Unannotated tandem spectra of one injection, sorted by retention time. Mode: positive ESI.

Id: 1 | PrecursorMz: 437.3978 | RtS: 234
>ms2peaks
149.0230 (281), 150.0262 (109), 167.0327 (54), 217.0527 (208), 256.9669 (55), 261.0426 (357),
377.1275 (999), 377.3257 (105), 378.1311 (41), 392.2883 (388), 396.2893 (66), 402.3166 (100),
419.3832 (151), 420.3760 (57)
$$$$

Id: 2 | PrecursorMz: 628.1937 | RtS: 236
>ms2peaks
207.0324 (66), 223.0639 (218), 266.9997 (232), 281.0515 (181), 297.0810 (84), 341.0162 (168),
355.0708 (892), 355.2092 (142), 371.1028 (999), 429.0947 (153), 445.1218 (343), 453.3572 (233),
611.1727 (67), 628.1943 (754)
$$$$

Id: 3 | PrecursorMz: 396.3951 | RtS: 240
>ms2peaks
59.0616 (999), 154.0273 (109), 361.3494 (42), 364.3094 (42), 378.3387 (57), 379.3277 (71),
396.3919 (682)
$$$$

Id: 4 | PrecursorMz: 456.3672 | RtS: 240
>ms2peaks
127.0737 (79), 315.3046 (135), 333.3167 (220), 351.3233 (287), 361.3185 (92), 375.3276 (60),
379.3148 (63), 389.3408 (54), 396.2885 (230), 414.2622 (52), 415.2724 (716), 421.3793 (59),
439.3438 (999), 456.3688 (578)
$$$$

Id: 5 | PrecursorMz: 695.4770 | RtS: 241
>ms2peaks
219.1728 (999), 242.1105 (56), 404.2156 (40), 580.5395 (475), 622.3826 (59), 678.4513 (521),
695.4763 (983)
$$$$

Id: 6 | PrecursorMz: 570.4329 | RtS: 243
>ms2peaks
133.0668 (21), 177.0882 (304), 237.2165 (21), 255.2299 (43), 489.4679 (165), 499.4501 (99),
507.4549 (29), 507.4775 (34), 517.4564 (180), 535.4453 (26), 535.4706 (191), 553.4500 (82),
553.4894 (205), 570.4361 (999)
$$$$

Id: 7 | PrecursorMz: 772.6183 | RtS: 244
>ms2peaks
184.0719 (80), 301.1489 (12), 341.3403 (12), 382.3076 (11), 385.3587 (9), 385.3786 (9),
413.2618 (13), 413.2830 (10), 414.2657 (24), 435.3336 (8), 631.4807 (16), 754.5372 (197),
755.5909 (101), 772.6147 (999)
$$$$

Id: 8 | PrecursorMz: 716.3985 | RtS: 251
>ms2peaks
119.0828 (96), 285.1617 (42), 325.3362 (36), 378.3193 (34), 417.2321 (59), 431.2261 (182),
563.2892 (99), 565.3060 (255), 565.3306 (36), 699.3823 (810), 699.5408 (35), 716.4043 (999)
$$$$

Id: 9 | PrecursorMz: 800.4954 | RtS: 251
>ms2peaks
149.0214 (90), 167.0331 (48), 184.0730 (236), 391.2868 (268), 392.2899 (380), 393.2930 (232),
782.5681 (999), 800.4976 (637)
$$$$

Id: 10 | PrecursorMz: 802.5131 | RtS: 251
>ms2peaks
59.0607 (28), 184.0664 (12), 184.0765 (21), 393.2795 (6), 397.2838 (6), 411.2535 (8),
413.2610 (43), 509.3969 (9), 546.3710 (7), 698.3634 (8), 742.3889 (15), 784.5751 (109),
785.4659 (22), 802.5169 (999)
$$$$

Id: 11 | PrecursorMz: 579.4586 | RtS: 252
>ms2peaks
301.1398 (785), 544.4836 (40), 561.4841 (60), 562.4895 (120), 579.4578 (999)
$$$$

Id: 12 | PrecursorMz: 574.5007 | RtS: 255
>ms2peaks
149.0227 (529), 205.0840 (379), 279.1579 (999), 419.4201 (155), 437.4334 (338), 465.4331 (127),
521.4409 (52), 539.4539 (120), 557.4683 (449)
$$$$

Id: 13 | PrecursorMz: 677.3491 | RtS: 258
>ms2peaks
59.0620 (64), 184.0725 (67), 397.2940 (42), 399.3001 (51), 579.5272 (102), 616.1777 (39),
616.1923 (45), 617.1806 (938), 617.3522 (64), 617.4561 (65), 677.3437 (999)
$$$$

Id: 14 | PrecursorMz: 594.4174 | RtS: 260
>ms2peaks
119.0848 (280), 279.2325 (135), 427.2841 (43), 443.3178 (52), 457.2897 (50), 523.4468 (86),
541.4576 (186), 559.4692 (159), 559.4960 (59), 576.4615 (48), 577.3867 (881), 577.4855 (126),
594.4147 (999)
$$$$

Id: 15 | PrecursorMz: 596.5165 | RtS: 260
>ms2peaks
133.0847 (35), 281.2492 (42), 497.4652 (43), 515.4879 (107), 525.4604 (134), 533.4948 (50),
543.4762 (414), 561.4880 (625), 579.3691 (38), 579.3961 (58), 579.4940 (693), 596.5102 (999)
$$$$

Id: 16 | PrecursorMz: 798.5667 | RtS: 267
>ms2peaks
184.0724 (196), 391.2849 (135), 780.5568 (999), 798.5686 (614)
$$$$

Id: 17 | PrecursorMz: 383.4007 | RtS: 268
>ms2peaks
81.0692 (65), 149.1321 (43), 247.2443 (56), 301.1403 (999), 383.3994 (346)
$$$$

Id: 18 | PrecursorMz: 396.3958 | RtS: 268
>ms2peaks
59.0624 (999), 338.3376 (102), 396.3924 (969)
$$$$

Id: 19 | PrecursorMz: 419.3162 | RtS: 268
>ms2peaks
57.0730 (30), 71.0869 (86), 85.1024 (58), 121.0316 (38), 127.1466 (108), 149.0215 (464),
167.0296 (23), 275.1614 (56), 275.1715 (25), 293.1697 (106), 360.3190 (100), 361.2215 (23),
384.3412 (24), 419.3195 (999)
$$$$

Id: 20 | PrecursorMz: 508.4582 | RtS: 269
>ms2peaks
89.0609 (46), 133.0823 (74), 239.1452 (68), 490.4433 (42), 491.2909 (118), 491.4270 (968),
508.4583 (999)
$$$$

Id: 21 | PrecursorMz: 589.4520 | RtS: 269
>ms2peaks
59.0605 (80), 123.0433 (153), 251.1989 (438), 311.2578 (976), 426.3201 (999), 530.3564 (159),
554.4547 (651), 572.4536 (165)
$$$$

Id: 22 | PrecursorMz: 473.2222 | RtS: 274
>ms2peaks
147.0199 (98), 165.0302 (45), 305.0345 (48), 361.0967 (118), 417.1604 (999), 473.2236 (488)
$$$$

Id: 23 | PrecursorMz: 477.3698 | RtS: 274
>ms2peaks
213.1630 (41), 215.1413 (103), 223.0518 (140), 243.1727 (42), 271.2038 (179), 279.1131 (283),
305.0340 (154), 335.1768 (550), 361.0957 (393), 417.1598 (999), 477.3703 (121)
$$$$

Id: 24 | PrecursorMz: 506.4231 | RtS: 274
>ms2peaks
88.1123 (572), 116.1422 (45), 241.0647 (43), 321.0311 (177), 335.1697 (101), 377.0907 (370),
377.1782 (175), 418.3571 (42), 418.3844 (71), 433.1597 (548), 489.2137 (462), 489.3156 (153),
489.4128 (61), 506.4194 (999)
$$$$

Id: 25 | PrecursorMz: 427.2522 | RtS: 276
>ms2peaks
88.1127 (56), 105.0261 (11), 164.9840 (125), 179.0008 (175), 180.9845 (12), 185.1170 (16),
194.9971 (13), 247.0638 (102), 261.0779 (32), 329.1408 (28), 409.3571 (17), 409.3801 (18),
410.4179 (14), 427.2533 (999)
$$$$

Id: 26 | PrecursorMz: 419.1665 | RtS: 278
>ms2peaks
57.0711 (84), 71.0869 (196), 85.1007 (156), 127.1468 (246), 149.0226 (999), 167.0319 (54),
275.1644 (348), 293.1730 (223), 337.1841 (57), 363.1002 (52), 419.1631 (900)
$$$$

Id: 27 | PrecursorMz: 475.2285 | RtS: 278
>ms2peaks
147.0209 (55), 335.1701 (53), 362.0952 (55), 363.0992 (87), 417.1561 (79), 418.1614 (316),
419.1632 (999), 475.2292 (637)
$$$$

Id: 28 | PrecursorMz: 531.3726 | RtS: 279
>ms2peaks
59.0650 (112), 119.0839 (65), 496.4161 (59), 513.4196 (90), 514.4276 (90), 531.3695 (999)
$$$$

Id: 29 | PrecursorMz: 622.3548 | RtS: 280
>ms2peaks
223.0514 (191), 224.0548 (99), 271.2060 (98), 272.2094 (121), 279.1145 (160), 280.1178 (132),
335.1771 (139), 336.1808 (188), 453.1228 (184), 454.1273 (299), 509.1874 (406), 510.1895 (999),
565.2484 (138), 566.2518 (817)
$$$$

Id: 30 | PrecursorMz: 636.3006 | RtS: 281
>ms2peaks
115.0689 (57), 184.0741 (108), 219.1729 (744), 438.2874 (111), 565.2565 (189), 601.5029 (519),
618.5132 (132), 619.3068 (132), 621.2772 (198), 621.3118 (999), 621.3411 (462), 622.2872 (66)
$$$$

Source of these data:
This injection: run type: pooled QC; method: QTOF positive mode
Data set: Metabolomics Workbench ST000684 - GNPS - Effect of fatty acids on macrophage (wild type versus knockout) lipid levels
